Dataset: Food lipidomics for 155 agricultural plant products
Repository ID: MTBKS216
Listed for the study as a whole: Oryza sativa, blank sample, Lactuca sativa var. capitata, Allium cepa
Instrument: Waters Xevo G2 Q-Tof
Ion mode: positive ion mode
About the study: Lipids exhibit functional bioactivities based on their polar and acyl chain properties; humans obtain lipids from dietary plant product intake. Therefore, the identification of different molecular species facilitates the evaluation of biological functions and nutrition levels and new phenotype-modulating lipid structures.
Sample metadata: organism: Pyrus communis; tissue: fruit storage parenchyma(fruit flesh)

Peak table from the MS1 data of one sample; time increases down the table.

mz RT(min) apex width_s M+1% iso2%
167.031 10.38 3.7e2 5 - -
436.344 10.39 3.1e2 2 - -
183.153 10.39 5.3e2 1 - -
782.578 10.39 4.5e2 2 - -
137.110 10.39 3.4e2 2 - -
714.498 10.39 2.4e2 3 - -
169.137 10.39 7.1e2 4 - -
872.818 10.39 4.6e2 2 - -
922.893 10.39 3.9e2 1 - -
873.853 10.39 2.4e2 2 - -
302.224 10.39 2.3e2 2 - -
188.956 10.40 7.8e2 3 - -
114.090 10.40 2.4e2 2 - -
338.339 10.40 4.0e2 2 - -
142.125 10.41 4.3e2 3 - -
873.846 10.43 5.9e2 1 - -
690.513 10.43 4.9e2 2 - -
877.800 10.43 3.2e2 2 - -
165.137 10.43 3.0e2 2 - -
128.107 10.43 6.3e2 14 - -
183.153 10.43 4.0e2 2 - -
392.279 10.44 2.5e2 1 - -
139.126 10.44 4.3e2 7 - -
149.024 10.46 6.7e2 11 - -
392.285 10.46 5.2e2 1 - -
860.822 10.46 2.7e2 2 - -
450.357 10.46 4.1e2 1 - -
714.499 10.46 2.3e2 2 - -
129.104 10.47 4.9e2 1 - -
156.141 10.48 2.8e2 2 - -
392.290 10.49 4.7e2 2 - -
949.902 10.49 3.3e2 2 - -
129.069 10.49 2.9e2 2 - -
822.733 10.49 2.7e2 2 - -
139.121 10.49 5.1e2 3 - -
207.163 10.49 2.6e2 3 - -
428.375 10.49 3.1e2 2 - -
688.497 10.50 3.4e2 3 - -
199.170 10.50 3.0e2 3 - -
155.113 10.50 2.4e2 2 - -
125.107 10.51 5.2e2 2 - -
171.150 10.51 5.1e2 2 - -
167.034 10.51 4.5e2 5 - -
301.215 10.51 3.5e2 5 - -
114.094 10.51 3.2e2 2 - -
165.136 10.51 2.3e2 2 - -
183.148 10.51 5.5e2 5 - -
714.508 10.51 4.8e2 3 - -
128.112 10.52 4.4e2 4 - -
419.318 10.52 2.8e2 2 - -
710.462 10.52 4.7e2 2 - -
139.124 10.52 3.7e2 2 - -
860.852 10.52 3.2e2 5 - -
190.958 10.53 8.2e2 7 - -
898.784 10.53 2.6e2 2 - -
111.095 10.53 2.3e2 3 - -
190.961 10.54 8.1e2 4 - -
129.104 10.54 4.0e2 1 - -
147.929 10.54 6.1e2 2 - -
171.154 10.54 3.0e2 2 - -
198.157 10.54 2.8e2 2 - -
125.112 10.55 2.9e2 3 - -
111.093 10.56 4.5e2 2 - -
392.276 10.57 2.9e2 6 - -
392.293 10.57 3.2e2 4 - -
207.163 10.57 2.9e2 2 - -
151.125 10.58 3.6e2 2 - -
219.173 10.58 3.3e2 3 - -
209.079 10.58 3.1e2 3 - -
171.141 10.58 2.8e2 2 - -
183.143 10.58 2.9e2 2 - -
111.090 10.58 2.4e2 3 - -
167.029 10.60 2.3e2 3 - -
156.134 10.60 4.5e2 1 - -
338.340 10.60 3.3e2 4 - -
710.479 10.60 2.7e2 1 - -
158.153 10.61 3.4e2 2 - -
149.023 10.61 6.8e2 6 - -
125.109 10.61 5.9e2 2 - -
199.170 10.61 3.6e2 3 - -
808.757 10.61 3.5e2 2 - -
371.319 10.61 2.6e2 3 - -
285.216 10.61 2.5e2 2 - -
936.888 10.62 5.8e2 2 39 -
128.108 10.62 4.4e2 2 - -
206.155 10.62 5.5e2 1 - -
450.356 10.63 2.6e2 2 - -
392.269 10.63 2.6e2 1 - -
167.034 10.63 5.5e2 5 - -
139.122 10.63 5.1e2 2 - -
837.751 10.64 4.8e2 2 - -
301.208 10.64 3.1e2 2 - -
183.155 10.64 2.9e2 2 - -
183.102 10.64 2.7e2 2 - -
207.161 10.64 2.5e2 5 - -
450.350 10.65 3.9e2 3 - -
714.511 10.65 2.5e2 3 - -
188.958 10.65 7.3e2 7 - -
714.497 10.65 2.7e2 3 - -
190.957 10.66 7.5e2 2 - -
279.159 10.66 5.5e2 3 - -
155.115 10.66 4.5e2 2 - -
111.087 10.66 3.8e2 2 - -
114.092 10.66 3.4e2 2 - -
171.150 10.67 4.7e2 6 - -
927.883 10.67 4.0e2 5 - -
886.862 10.67 8.4e2 4 90 54
392.290 10.67 7.1e2 2 - -
156.137 10.67 2.4e2 3 - -
928.918 10.68 2.6e2 4 - -
928.882 10.68 4.0e2 2 - -
929.898 10.68 2.4e2 2 - -
167.031 10.69 4.4e2 5 - -
128.108 10.70 5.2e2 6 - -
207.155 10.70 2.3e2 4 - -
219.171 10.71 3.5e2 2 - -
450.364 10.71 3.2e2 2 - -
151.126 10.71 2.6e2 2 - -
169.134 10.71 8.1e2 5 - -
279.163 10.71 2.9e2 3 - -
129.102 10.72 6.1e2 3 - -
199.174 10.72 3.0e2 1 - -
875.852 10.73 2.9e2 2 - -
1127.065 10.73 4.5e2 5 - -
875.869 10.73 4.5e2 3 - -
206.155 10.73 3.7e2 2 - -
158.158 10.73 3.5e2 2 - -
879.815 10.73 2.6e2 3 - -
128.105 10.74 6.8e2 3 - -
427.380 10.74 4.2e2 2 - -
149.013 10.74 3.8e2 2 - -
207.162 10.74 3.6e2 2 - -
142.123 10.74 3.3e2 18 - -
139.118 10.75 3.4e2 3 - -
392.294 10.75 3.3e2 3 - -
125.103 10.76 4.6e2 3 - -
199.171 10.76 2.7e2 3 - -
1129.061 10.76 2.5e2 2 - -
962.909 10.76 4.8e2 2 - -
690.501 10.76 3.4e2 2 - -
874.855 10.77 7.1e2 5 71 -
688.509 10.77 2.9e2 2 - -
1128.094 10.77 3.2e2 2 - -
251.185 10.77 2.6e2 2 - -
1127.012 10.77 2.5e2 2 - -
279.164 10.78 6.1e2 2 - -
167.035 10.78 3.2e2 8 - -
714.513 10.78 2.9e2 4 - -
450.345 10.78 2.7e2 1 - -
129.104 10.79 3.1e2 2 - -
427.381 10.79 5.1e2 3 45 -
206.152 10.79 2.6e2 2 - -
114.088 10.80 7.0e2 2 - -
338.339 10.80 4.6e2 3 - -
936.906 10.80 4.0e2 2 - -
111.091 10.80 3.9e2 2 - -
714.490 10.80 3.4e2 2 - -
190.958 10.81 7.4e2 5 - -
301.221 10.81 4.4e2 1 - -
251.125 10.81 2.6e2 1 - -
979.890 10.83 3.2e2 2 - -
950.904 10.83 2.7e2 1 65 -
114.092 10.83 2.7e2 4 - -
151.123 10.83 5.8e2 4 - -
147.932 10.84 8.5e2 6 - -
391.273 10.84 6.2e2 1 - -
137.107 10.85 4.7e2 3 - -
183.158 10.85 2.3e2 1 - -
427.370 10.86 4.5e2 2 - -
139.122 10.86 3.9e2 2 - -
338.342 10.86 3.7e2 1 - -
392.287 10.86 2.3e2 4 - -
301.218 10.86 3.7e2 1 - -
450.357 10.86 2.5e2 3 - -
979.910 10.86 2.3e2 2 - -
111.092 10.87 3.9e2 3 - -
688.482 10.87 2.4e2 6 - -
155.121 10.87 4.2e2 2 - -
129.098 10.87 3.1e2 1 - -
125.110 10.87 2.6e2 2 - -
199.165 10.88 4.6e2 2 - -
279.160 10.88 3.3e2 2 - -
241.207 10.88 2.8e2 2 - -
978.922 10.88 3.2e2 4 - -
114.088 10.89 3.3e2 3 - -
199.174 10.89 3.1e2 2 - -
427.380 10.90 4.9e2 4 - -
156.135 10.90 4.1e2 1 - -
338.348 10.90 2.7e2 6 - -
129.106 10.90 2.6e2 2 - -
183.144 10.90 8.5e2 2 - -
125.106 10.90 4.4e2 5 - -
158.149 10.90 4.0e2 3 - -
419.311 10.90 2.9e2 2 - -
151.120 10.90 2.8e2 2 - -
710.466 10.90 2.5e2 2 - -
128.102 10.91 7.4e2 3 - -
1099.998 10.91 5.9e2 1 - -
690.513 10.91 2.3e2 2 - -
392.283 10.92 3.3e2 6 - -
156.140 10.92 2.5e2 4 - -
309.229 10.93 4.3e2 2 - -
139.127 10.94 5.4e2 2 - -
693.448 10.94 2.4e2 2 - -
436.338 10.95 2.5e2 2 - -
170.132 10.95 6.6e2 4 - -
1100.013 10.95 3.4e2 3 - -
714.503 10.95 2.5e2 4 - -
198.163 10.96 4.6e2 2 - -
129.102 10.96 3.6e2 3 - -
279.150 10.97 2.3e2 1 - -
391.291 10.97 8.3e2 2 - -
156.135 10.98 2.3e2 2 - -
710.470 10.98 3.3e2 1 - -
392.278 10.99 8.4e2 2 - -
149.028 10.99 4.9e2 3 - -
301.216 10.99 4.6e2 1 - -
155.115 10.99 2.6e2 2 - -
151.124 10.99 4.3e2 4 - -
450.359 10.99 3.4e2 3 - -
782.566 10.99 3.3e2 1 - -
688.471 10.99 2.6e2 2 - -
156.139 11.00 3.3e2 3 - -
950.882 11.00 2.7e2 3 - -
171.132 11.00 2.3e2 2 - -
114.093 11.01 2.5e2 6 - -
889.855 11.01 5.2e2 4 - -
427.365 11.01 2.7e2 3 - -
889.880 11.01 8.3e2 3 - -
929.913 11.01 3.7e2 2 - -
167.032 11.01 3.7e2 7 - -
157.132 11.01 3.2e2 2 - -
142.124 11.02 3.6e2 1 - -
427.378 11.02 6.1e2 4 - -
155.119 11.02 5.9e2 3 - -
158.155 11.02 2.4e2 4 - -
149.023 11.03 7.1e2 6 - -
151.120 11.03 6.0e2 2 - -
392.275 11.03 4.4e2 2 - -
251.135 11.03 3.5e2 2 - -
165.137 11.03 2.7e2 3 - -
219.175 11.03 5.2e2 2 - -
301.219 11.03 3.2e2 2 - -
190.954 11.04 6.8e2 2 - -
111.093 11.04 3.3e2 2 - -
930.885 11.04 2.6e2 1 - -
249.160 11.04 6.4e2 2 - -
714.501 11.04 3.8e2 3 - -
139.124 11.05 5.8e2 8 - -
129.104 11.05 2.8e2 2 - -
889.879 11.05 6.3e2 2 - -
209.083 11.05 3.4e2 2 - -
251.128 11.05 2.4e2 2 - -
114.090 11.06 3.8e2 2 - -
199.167 11.06 4.6e2 2 - -
139.119 11.07 3.5e2 2 - -
111.090 11.07 3.2e2 1 - -
129.101 11.07 6.6e2 2 - -
190.958 11.07 8.5e2 12 - -
183.148 11.07 5.2e2 6 - -
241.205 11.07 2.4e2 7 - -
888.871 11.08 3.5e2 2 - -
207.163 11.08 3.6e2 4 - -
1102.995 11.08 2.8e2 2 - -
1102.026 11.09 5.9e2 3 - -
279.154 11.09 5.6e2 2 - -
1385.242 11.09 3.9e2 2 - -
693.438 11.09 3.7e2 1 - -
688.493 11.09 3.5e2 3 - -
199.171 11.10 3.2e2 2 - -
149.926 11.10 6.6e2 4 - -
137.106 11.11 7.2e2 2 - -
167.034 11.11 3.7e2 3 - -
219.165 11.11 2.6e2 1 - -
129.104 11.11 3.0e2 2 - -
1102.044 11.11 4.1e2 2 - -
125.106 11.12 5.8e2 2 - -
151.120 11.12 4.8e2 3 - -
219.176 11.12 2.4e2 3 - -
1103.014 11.13 3.0e2 2 - -
139.120 11.13 3.3e2 1 - -
199.170 11.14 2.8e2 3 - -
198.158 11.14 2.8e2 2 - -
155.119 11.14 4.2e2 1 - -
301.218 11.15 3.8e2 3 - -
156.135 11.15 2.8e2 4 - -
1144.086 11.15 2.6e2 2 - -
392.293 11.16 4.8e2 2 - -
155.116 11.16 6.0e2 3 - -
129.101 11.16 5.8e2 4 - -
206.149 11.16 2.7e2 2 - -
1103.039 11.17 3.1e2 2 - -
114.089 11.17 2.4e2 2 - -
1101.017 11.17 6.1e2 2 - -
413.262 11.17 3.0e2 1 - -
125.107 11.17 3.2e2 4 - -
338.340 11.17 2.5e2 2 - -
167.030 11.18 4.5e2 3 - -
151.096 11.18 3.6e2 1 - -
1101.037 11.18 5.1e2 3 - -
427.379 11.19 5.8e2 11 30 -
158.155 11.19 5.0e2 2 - -
1102.007 11.19 4.0e2 2 - -
710.461 11.19 2.4e2 3 - -
139.127 11.19 2.9e2 2 - -
436.341 11.20 2.5e2 2 - -
128.106 11.21 7.4e2 2 - -
279.159 11.21 4.4e2 3 - -
714.523 11.21 2.6e2 2 - -
170.154 11.22 2.4e2 2 - -
114.094 11.23 2.8e2 3 - -
142.121 11.23 4.8e2 1 - -
301.219 11.23 3.8e2 2 - -
419.315 11.23 2.6e2 2 - -
338.336 11.23 2.5e2 3 - -
309.218 11.24 3.6e2 1 - -
165.141 11.24 3.4e2 2 - -
171.143 11.25 4.4e2 2 - -
171.134 11.26 3.1e2 2 - -
125.107 11.26 4.3e2 7 - -
824.752 11.28 5.0e2 2 - -
183.151 11.29 4.6e2 3 - -
519.287 11.29 3.6e2 2 - -
449.325 11.29 2.4e2 2 - -
207.158 11.30 4.0e2 5 - -
980.932 11.30 2.7e2 3 - -
165.135 11.30 2.6e2 3 - -
171.129 11.30 2.4e2 2 - -
190.958 11.31 6.9e2 6 - -
167.035 11.31 4.3e2 5 - -
158.154 11.32 2.8e2 5 - -
338.337 11.32 2.9e2 5 - -
427.381 11.33 2.8e2 2 - -
428.386 11.33 2.4e2 3 - -
301.220 11.33 5.1e2 2 - -
155.120 11.33 2.4e2 3 - -
156.137 11.34 2.6e2 4 - -
139.118 11.34 2.6e2 3 - -
155.117 11.35 4.0e2 2 - -
251.186 11.35 4.7e2 1 - -
981.923 11.35 3.1e2 1 - -
301.225 11.35 2.9e2 3 - -
241.189 11.35 2.3e2 2 - -
171.149 11.36 5.9e2 4 - -
139.125 11.36 3.1e2 4 - -
902.895 11.36 2.8e2 2 - -
199.161 11.36 6.2e2 2 - -
151.124 11.36 3.6e2 2 - -
129.106 11.37 4.3e2 2 - -
151.118 11.39 2.3e2 2 - -
199.166 11.39 2.6e2 3 - -
427.377 11.40 4.7e2 3 - -
137.103 11.40 3.9e2 2 - -
114.094 11.40 2.7e2 1 - -
301.216 11.40 2.9e2 2 - -
167.032 11.41 5.2e2 4 - -
188.954 11.41 7.0e2 2 - -
151.123 11.41 4.7e2 6 - -
688.486 11.41 2.9e2 3 45 -
125.110 11.42 4.1e2 1 - -
156.142 11.42 3.3e2 1 - -
301.212 11.42 4.0e2 3 - -
279.163 11.42 3.4e2 4 - -
392.289 11.43 4.3e2 3 - -
147.935 11.44 6.5e2 3 - -
219.174 11.44 2.5e2 2 - -
199.174 11.45 3.7e2 1 - -
183.148 11.45 6.3e2 11 - -
279.158 11.45 3.8e2 3 - -
155.117 11.45 3.6e2 3 - -
139.121 11.45 3.1e2 2 - -
1196.117 11.46 2.9e2 3 - -
125.106 11.46 4.5e2 2 - -
153.126 11.46 2.3e2 2 - -
198.158 11.47 2.6e2 1 - -
139.125 11.48 5.8e2 2 - -
693.423 11.48 2.8e2 2 - -
688.478 11.48 2.5e2 2 - -
207.162 11.48 2.9e2 6 - -
114.089 11.48 4.2e2 4 - -
450.352 11.49 3.0e2 3 - -
155.121 11.49 2.9e2 3 - -
207.155 11.50 3.2e2 1 - -
712.502 11.50 3.0e2 2 - -
156.137 11.51 4.8e2 2 - -
171.104 11.51 2.7e2 1 - -
199.169 11.52 3.5e2 3 - -
142.123 11.52 2.6e2 2 - -
151.121 11.52 4.0e2 2 - -
128.107 11.53 6.1e2 7 - -
171.146 11.53 3.6e2 2 - -
338.340 11.53 2.6e2 2 - -
111.088 11.53 2.4e2 2 - -
142.120 11.54 3.2e2 3 - -
688.490 11.54 2.8e2 3 - -
207.159 11.54 3.0e2 1 - -
251.125 11.54 2.8e2 2 - -
183.146 11.55 8.3e2 2 - -
129.104 11.56 3.5e2 3 - -
155.117 11.57 2.9e2 2 - -
